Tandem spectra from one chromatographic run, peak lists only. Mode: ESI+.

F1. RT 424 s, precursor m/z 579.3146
<MZ>104.106 155.010 195.198 270.314 279.152 301.141 302.145 319.173 341.297 389.223</MZ>
<abundance>10 7 6 7 7 100 17 6 8 6</abundance>

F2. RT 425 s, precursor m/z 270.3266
<MZ>98.985 99.043 105.067 125.050 137.132 138.094 158.064 158.100 171.102 203.113</MZ>
<abundance>39 100 38 48 39 36 39 38 53 36</abundance>

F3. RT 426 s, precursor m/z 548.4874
<MZ>133.089 146.982 247.207 270.314 271.319 291.232 443.250 461.261 487.273 488.288</MZ>
<abundance>14 12 12 100 27 10 16 17 19 10</abundance>

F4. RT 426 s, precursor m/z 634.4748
<MZ>133.085 147.077 165.090 247.206 270.313 271.321 291.229 335.270 349.272 363.209</MZ>
<abundance>46 29 28 34 100 28 57 21 20 22</abundance>

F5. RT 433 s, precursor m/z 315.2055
<MZ>77.001 121.094 136.930 165.092 169.020 172.956 176.922 193.102 242.055 247.088</MZ>
<abundance>39 37 100 44 36 39 44 36 38 44</abundance>

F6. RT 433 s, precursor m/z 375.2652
<MZ>145.049 169.053 172.950 195.065 205.126 224.154 249.111 251.185 252.167 265.120</MZ>
<abundance>54 55 59 56 54 57 54 57 59 100</abundance>

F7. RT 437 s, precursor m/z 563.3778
<MZ>99.043 181.046 286.308 291.227 293.172 293.244 294.175 295.181 561.397 563.372</MZ>
<abundance>3 10 3 4 100 3 26 3 8 4</abundance>

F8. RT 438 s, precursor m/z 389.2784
<MZ>111.990 116.985 136.926 149.092 151.108 167.109 176.103 192.953 201.051 332.258</MZ>
<abundance>73 73 99 100 76 76 93 97 76 72</abundance>

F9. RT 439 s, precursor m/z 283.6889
<MZ>104.107 110.973 154.942 177.089 192.961 225.073 228.815 240.035 248.238 266.149</MZ>
<abundance>100 60 55 60 67 60 62 54 54 63</abundance>

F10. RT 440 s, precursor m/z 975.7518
<MZ>104.104 260.105 466.335 508.367 510.391 511.397 512.405 532.368 533.380 557.356</MZ>
<abundance>10 8 10 11 100 36 8 27 12 10</abundance>

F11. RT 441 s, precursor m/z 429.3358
<MZ>123.078 129.066 158.966 184.075 208.125 214.161 235.135 236.125 371.263 389.246</MZ>
<abundance>73 73 70 100 70 63 59 59 59 64</abundance>

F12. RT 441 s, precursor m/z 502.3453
<MZ>120.968 176.990 206.126 249.155 367.190 443.276 445.274 459.284 460.288 492.393</MZ>
<abundance>21 99 21 22 23 22 33 100 45 42</abundance>

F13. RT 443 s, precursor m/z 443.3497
<MZ>104.104 137.134 149.975 162.944 208.124 238.148 251.787 305.205 333.278 413.289</MZ>
<abundance>100 69 80 94 77 90 79 70 73 73</abundance>

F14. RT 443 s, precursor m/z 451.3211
<MZ>89.864 147.039 155.105 208.058 265.107 332.198 333.205 357.201 415.274 433.278</MZ>
<abundance>36 47 34 37 35 100 39 41 76 59</abundance>

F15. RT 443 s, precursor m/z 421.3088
<MZ>111.111 121.100 162.098 184.066 205.186 262.169 295.140 335.195 403.275 419.269</MZ>
<abundance>34 54 33 35 33 32 35 40 42 100</abundance>

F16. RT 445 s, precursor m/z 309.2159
<MZ>104.107 111.120 136.931 137.139 140.012 156.972 159.056 193.096 214.009 239.010</MZ>
<abundance>100 36 30 34 29 49 31 34 31 43</abundance>

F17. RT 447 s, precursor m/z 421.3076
<MZ>120.089 151.111 180.054 207.106 250.140 284.189 309.204 385.264 403.280 419.279</MZ>
<abundance>30 56 30 30 32 36 32 33 100 53</abundance>

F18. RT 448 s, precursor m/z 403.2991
<MZ>104.102 151.052 169.090 186.140 204.118 229.158 257.297 261.142 400.309 401.311</MZ>
<abundance>36 36 40 54 42 38 40 40 80 100</abundance>

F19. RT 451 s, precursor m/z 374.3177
<MZ>135.114 137.092 149.096 203.099 238.037 239.110 264.119 300.122 316.225 330.924</MZ>
<abundance>64 67 71 70 89 74 66 63 100 68</abundance>

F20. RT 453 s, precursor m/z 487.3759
<MZ>152.066 155.013 175.092 179.067 203.116 341.182 367.198 417.297 423.217 439.516</MZ>
<abundance>92 83 88 82 80 91 95 100 83 80</abundance>

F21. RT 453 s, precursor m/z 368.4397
<MZ>137.092 149.103 156.174 167.105 190.052 201.155 213.107 219.099 256.300 297.171</MZ>
<abundance>73 73 95 65 69 68 76 99 100 65</abundance>

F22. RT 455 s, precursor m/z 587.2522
<MZ>104.996 135.035 166.052 225.070 277.177 279.145 348.242 362.290 367.175 374.304</MZ>
<abundance>67 66 93 81 70 100 66 75 70 67</abundance>

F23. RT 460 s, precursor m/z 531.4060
<MZ>104.106 109.904 127.075 247.132 308.924 325.979 473.302 475.296 529.223 529.362</MZ>
<abundance>78 44 45 46 45 49 92 100 60 53</abundance>

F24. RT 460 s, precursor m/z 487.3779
<MZ>108.934 138.064 173.007 193.077 221.155 237.031 261.149 367.297 405.802 485.319</MZ>
<abundance>85 86 76 78 88 100 80 86 86 78</abundance>

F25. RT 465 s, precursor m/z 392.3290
<MZ>136.068 164.132 169.100 172.150 178.129 259.123 262.176 271.123 303.189 390.255</MZ>
<abundance>21 12 13 15 13 14 100 13 18 14</abundance>

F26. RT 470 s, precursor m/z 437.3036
<MZ>119.085 131.085 216.052 267.136 301.188 349.189 403.282 404.285 435.236 435.300</MZ>
<abundance>42 43 48 47 54 100 65 53 42 49</abundance>

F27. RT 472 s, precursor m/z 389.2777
<MZ>116.973 119.086 213.131 231.076 331.189 338.381 343.192 344.201 361.201 369.279</MZ>
<abundance>27 27 24 24 25 27 100 33 26 26</abundance>

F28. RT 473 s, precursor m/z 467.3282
<MZ>99.080 125.146 140.994 175.037 249.158 263.069 315.214 367.215 391.075 438.762</MZ>
<abundance>44 46 100 43 49 43 44 44 46 44</abundance>

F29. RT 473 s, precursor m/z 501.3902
<MZ>101.081 203.091 220.206 295.192 298.136 305.178 311.152 312.235 346.858 373.176</MZ>
<abundance>65 61 63 100 61 68 61 62 62 63</abundance>

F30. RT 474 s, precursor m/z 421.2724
<MZ>125.058 135.048 153.055 154.061 179.145 255.093 309.129 309.137 419.208 419.286</MZ>
<abundance>20 12 100 17 13 12 18 15 23 16</abundance>

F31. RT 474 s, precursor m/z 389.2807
<MZ>111.084 143.009 173.057 185.135 246.151 343.193 344.195 361.202 364.902 387.181</MZ>
<abundance>14 14 15 15 14 100 45 29 13 15</abundance>

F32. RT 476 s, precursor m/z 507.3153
<MZ>184.074 197.081 335.152 426.322 447.307 448.298 491.308 504.347 505.281 505.321</MZ>
<abundance>53 65 53 100 52 73 48 46 41 85</abundance>

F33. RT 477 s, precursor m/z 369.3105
<MZ>109.064 122.101 139.075 157.039 158.109 207.169 255.089 261.177 321.164 327.217</MZ>
<abundance>55 52 62 54 59 61 58 61 79 100</abundance>

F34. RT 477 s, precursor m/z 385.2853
<MZ>119.084 133.105 139.038 153.050 154.179 171.125 314.221 327.212 343.192 361.201</MZ>
<abundance>81 41 57 73 41 42 49 43 100 65</abundance>

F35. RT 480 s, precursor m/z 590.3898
<MZ>262.143 263.137 325.271 340.214 351.156 358.195 361.306 405.313 587.235 588.370</MZ>
<abundance>70 100 70 59 70 77 60 71 66 90</abundance>

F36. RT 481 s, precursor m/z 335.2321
<MZ>105.069 114.029 149.094 197.052 224.126 225.130 243.128 293.175 311.176 331.214</MZ>
<abundance>9 9 10 9 100 23 10 13 9 12</abundance>

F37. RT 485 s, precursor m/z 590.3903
<MZ>183.142 223.097 223.127 262.139 279.125 307.177 320.140 530.341 531.350 588.361</MZ>
<abundance>46 87 58 48 59 55 50 100 64 75</abundance>

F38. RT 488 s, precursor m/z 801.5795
<MZ>309.127 337.225 385.274 395.247 401.303 403.278 404.283 404.312 421.256 422.256</MZ>
<abundance>8 6 8 6 10 22 14 10 100 34</abundance>

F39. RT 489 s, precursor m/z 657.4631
<MZ>267.123 277.177 323.185 324.183 379.242 415.175 416.174 433.183 471.237 527.302</MZ>
<abundance>100 20 90 21 17 39 18 28 18 23</abundance>

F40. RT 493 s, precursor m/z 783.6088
<MZ>358.651 376.314 390.339 403.280 404.280 405.285 421.259 430.290 433.312 553.257</MZ>
<abundance>9 10 8 100 56 9 20 10 9 10</abundance>

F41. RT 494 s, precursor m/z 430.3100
<MZ>155.142 233.009 233.158 274.185 318.167 327.165 331.271 355.244 378.681 428.342</MZ>
<abundance>28 23 27 28 100 26 23 23 22 41</abundance>

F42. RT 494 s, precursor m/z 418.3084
<MZ>125.059 153.055 171.065 213.037 249.107 293.136 297.219 309.136 345.246 355.252</MZ>
<abundance>80 100 80 22 31 19 19 24 21 18</abundance>

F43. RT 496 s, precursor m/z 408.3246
<MZ>107.054 110.025 112.999 148.111 150.086 178.117 181.175 206.151 250.177 251.184</MZ>
<abundance>37 36 50 57 100 43 49 80 56 78</abundance>

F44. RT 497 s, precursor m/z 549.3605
<MZ>119.084 235.136 258.147 377.186 377.210 378.227 429.374 437.215 547.368 547.432</MZ>
<abundance>64 74 65 59 61 66 77 100 59 63</abundance>

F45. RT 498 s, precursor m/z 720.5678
<MZ>221.171 236.160 248.152 250.177 251.184 333.268 335.182 335.226 362.294 408.300</MZ>
<abundance>100 60 48 89 41 35 52 45 35 37</abundance>

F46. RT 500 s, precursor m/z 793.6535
<MZ>214.213 221.173 222.176 250.179 278.215 296.171 395.247 406.290 408.303 504.318</MZ>
<abundance>23 74 28 100 33 25 24 26 33 25</abundance>

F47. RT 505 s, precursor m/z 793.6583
<MZ>206.150 221.173 222.180 236.160 250.176 251.179 266.172 362.300 406.289 408.307</MZ>
<abundance>16 79 13 29 100 16 41 27 17 20</abundance>

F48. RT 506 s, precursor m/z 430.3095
<MZ>123.115 158.968 244.093 318.168 319.175 331.181 374.222 375.320 427.342 428.337</MZ>
<abundance>20 25 18 100 28 17 22 20 43 18</abundance>

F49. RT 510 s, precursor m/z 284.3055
<MZ>102.092 103.092 116.107 126.967 130.122 132.084 149.096 186.189 197.983 215.155</MZ>
<abundance>100 40 69 44 41 42 38 39 35 35</abundance>

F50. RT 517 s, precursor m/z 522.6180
<MZ>165.087 295.157 479.257 486.807 489.009 519.945 520.331 520.370 520.426 520.494</MZ>
<abundance>77 77 100 74 72 74 72 88 72 77</abundance>

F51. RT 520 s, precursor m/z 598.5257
<MZ>133.099 243.090 255.161 266.181 275.251 315.192 409.265 425.472 595.318 595.359</MZ>
<abundance>76 63 93 63 100 67 70 69 80 87</abundance>

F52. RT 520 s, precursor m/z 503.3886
<MZ>147.076 149.091 178.974 196.067 209.116 247.094 248.213 332.196 501.329 501.389</MZ>
<abundance>20 22 21 20 23 20 21 22 29 100</abundance>

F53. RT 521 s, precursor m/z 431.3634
<MZ>123.044 131.086 175.113 207.132 217.118 231.111 303.053 312.269 347.228 429.325</MZ>
<abundance>61 70 59 71 64 76 62 70 83 100</abundance>

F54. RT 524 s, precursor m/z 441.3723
<MZ>111.077 127.118 149.133 227.049 245.208 252.154 378.446 401.244 405.942 422.403</MZ>
<abundance>82 85 84 87 84 84 89 89 82 100</abundance>

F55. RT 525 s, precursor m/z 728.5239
<MZ>133.085 207.778 247.154 251.153 258.122 349.670 452.318 455.256 693.477 725.420</MZ>
<abundance>100 92 97 80 79 77 86 83 85 94</abundance>

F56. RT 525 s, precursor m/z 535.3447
<MZ>204.137 213.071 270.312 277.175 310.090 423.199 435.204 495.257 496.270 533.406</MZ>
<abundance>63 100 52 59 51 66 51 97 57 56</abundance>

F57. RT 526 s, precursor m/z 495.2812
<MZ>111.078 179.132 182.058 184.091 185.059 226.940 241.115 303.196 415.105 493.218</MZ>
<abundance>78 85 82 90 78 87 100 87 92 88</abundance>

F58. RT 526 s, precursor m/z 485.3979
<MZ>110.988 158.961 177.155 219.047 249.007 291.143 296.342 413.416 483.352 483.535</MZ>
<abundance>60 60 58 60 64 64 61 56 100 57</abundance>

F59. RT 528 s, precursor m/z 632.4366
<MZ>155.008 205.081 226.952 251.091 256.257 269.101 325.155 575.315 575.350 630.411</MZ>
<abundance>88 56 54 100 56 71 56 80 70 64</abundance>

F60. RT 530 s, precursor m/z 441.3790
<MZ>95.927 103.015 121.105 175.142 181.048 186.923 193.129 236.168 284.165 378.411</MZ>
<abundance>76 79 70 72 100 73 77 72 76 90</abundance>

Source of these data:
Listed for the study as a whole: Acropora, Porites
MS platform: maXis
This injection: setting: Starbuck island; extract: 70% methanol; method: maXis qTOF positive mode; material: coral or algae tissue disc; transect sample: C
Project: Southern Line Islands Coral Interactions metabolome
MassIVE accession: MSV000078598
